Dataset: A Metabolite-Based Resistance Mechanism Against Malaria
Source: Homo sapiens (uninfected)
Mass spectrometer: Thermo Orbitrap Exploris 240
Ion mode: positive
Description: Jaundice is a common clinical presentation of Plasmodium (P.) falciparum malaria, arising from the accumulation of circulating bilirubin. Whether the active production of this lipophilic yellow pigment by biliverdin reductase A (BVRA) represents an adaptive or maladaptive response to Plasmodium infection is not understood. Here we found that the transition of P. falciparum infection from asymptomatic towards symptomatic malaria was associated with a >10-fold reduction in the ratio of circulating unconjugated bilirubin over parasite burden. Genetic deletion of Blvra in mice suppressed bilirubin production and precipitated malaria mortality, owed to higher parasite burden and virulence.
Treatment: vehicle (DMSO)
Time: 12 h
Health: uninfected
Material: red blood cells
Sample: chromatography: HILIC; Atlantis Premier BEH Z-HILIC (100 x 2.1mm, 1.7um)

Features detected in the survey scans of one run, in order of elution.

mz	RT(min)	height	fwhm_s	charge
375.3211	4.19	8.0e4	16	1
651.1444	4.19	7.2e4	15	-
287.1538	4.19	6.6e4	45	-
259.1226	4.19	6.4e4	45	-
98.0710	4.21	2.7e5	4	-
124.0867	4.21	1.6e5	4	-
291.0696	4.21	1.3e5	21	-
131.0813	4.21	1.1e5	4	-
202.9733	4.21	5.3e4	12	-
654.1312	4.21	5.0e4	13	-
374.3007	4.22	1.5e5	13	1
61.0395	4.22	1.3e5	60	-
307.0434	4.22	1.1e5	19	1
269.0877	4.24	3.2e5	19	-
137.0456	4.24	3.0e5	11	-
84.0806	4.24	1.6e5	13	1
201.9754	4.24	9.3e4	12	-
161.1301	4.24	6.2e4	20	-
107.9666	4.24	5.8e4	17	-
123.9405	4.24	4.8e4	17	-
194.1172	4.25	1.2e5	5	-
76.0770	4.25	8.3e4	6	-
171.1489	4.27	2.5e5	12	-
101.0595	4.27	2.1e5	23	1
84.0806	4.31	1.5e5	39	-
194.1172	4.35	1.2e5	6	-
90.0911	4.36	3.6e5	6	-
152.1180	4.36	5.2e4	35	-
98.0711	4.41	4.3e5	8	-
101.0707	4.41	3.0e5	33	1
124.0867	4.41	2.6e5	7	-
171.1489	4.41	2.5e5	6	-
131.0813	4.41	2.4e5	4	-
128.1180	4.41	2.1e5	8	-
87.0915	4.41	1.8e5	4	-
194.1172	4.41	1.4e5	6	-
110.0711	4.41	1.3e5	10	-
126.1023	4.41	1.1e5	6	-
81.0445	4.41	1.1e5	8	-
103.0864	4.41	9.2e4	6	-
113.0707	4.41	7.5e4	8	-
184.1078	4.50	5.6e4	17	-
237.0463	4.51	5.8e4	21	-
98.0711	4.55	3.3e5	4	-
124.0867	4.55	1.8e5	4	-
194.1172	4.55	1.3e5	21	-
131.0813	4.55	7.6e4	4	-
81.0445	4.55	7.5e4	4	-
87.0915	4.55	7.3e4	4	-
260.1236	4.56	6.6e4	19	-
130.1588	4.58	2.4e5	18	-
365.1272	4.58	1.1e5	50	-
91.0945	4.58	4.6e4	17	-
171.1489	4.59	2.6e5	12	-
184.9852	4.59	2.2e5	48	-
204.1161	4.62	8.1e4	7	-
707.4899	4.65	7.6e4	31	-
98.0711	4.67	5.0e5	4	-
124.0867	4.67	2.8e5	4	-
171.1489	4.67	2.6e5	4	-
110.0711	4.67	1.1e5	4	-
81.0445	4.67	1.1e5	5	-
113.0707	4.67	6.5e4	4	-
99.0551	4.67	6.0e4	6	-
111.0915	4.68	2.9e5	66	-
131.0813	4.68	2.2e5	3	-
87.0915	4.68	2.2e5	4	-
161.1363	4.68	1.7e5	8	-
86.0792	4.68	9.1e4	6	-
103.0864	4.68	6.9e4	5	-
195.1224	4.70	3.6e5	66	-
76.0392	4.70	2.9e5	43	-
130.1588	4.70	2.2e5	4	1
139.1188	4.72	1.7e5	6	-
98.0710	4.75	5.1e5	4	-
124.0867	4.75	2.9e5	3	-
113.0707	4.75	6.9e4	5	-
246.0903	4.76	3.9e5	18	1
104.1068	4.76	2.6e5	13	-
172.1329	4.76	2.1e5	56	-
131.0813	4.76	1.2e5	4	-
110.0710	4.76	9.0e4	5	-
382.1789	4.76	7.6e4	19	1
706.2182	4.76	5.1e4	11	1
130.1588	4.78	2.7e5	5	-
100.1119	4.78	9.9e4	62	-
204.1336	4.78	5.5e4	6	-
200.1278	4.79	2.3e5	7	-
102.1275	4.79	1.1e5	102	-
204.1162	4.81	3.3e5	6	-
184.1442	4.81	5.0e4	17	-
172.1002	4.81	4.7e4	14	-
76.0391	4.82	3.1e5	8	-
188.1279	4.82	1.2e5	61	-
205.1196	4.84	1.7e5	8	-
302.1163	4.85	2.2e5	18	-
152.0564	4.87	3.1e5	15	-
174.0383	4.87	2.3e5	15	-
281.1490	4.87	1.7e5	18	1
87.0995	4.87	6.3e4	8	-
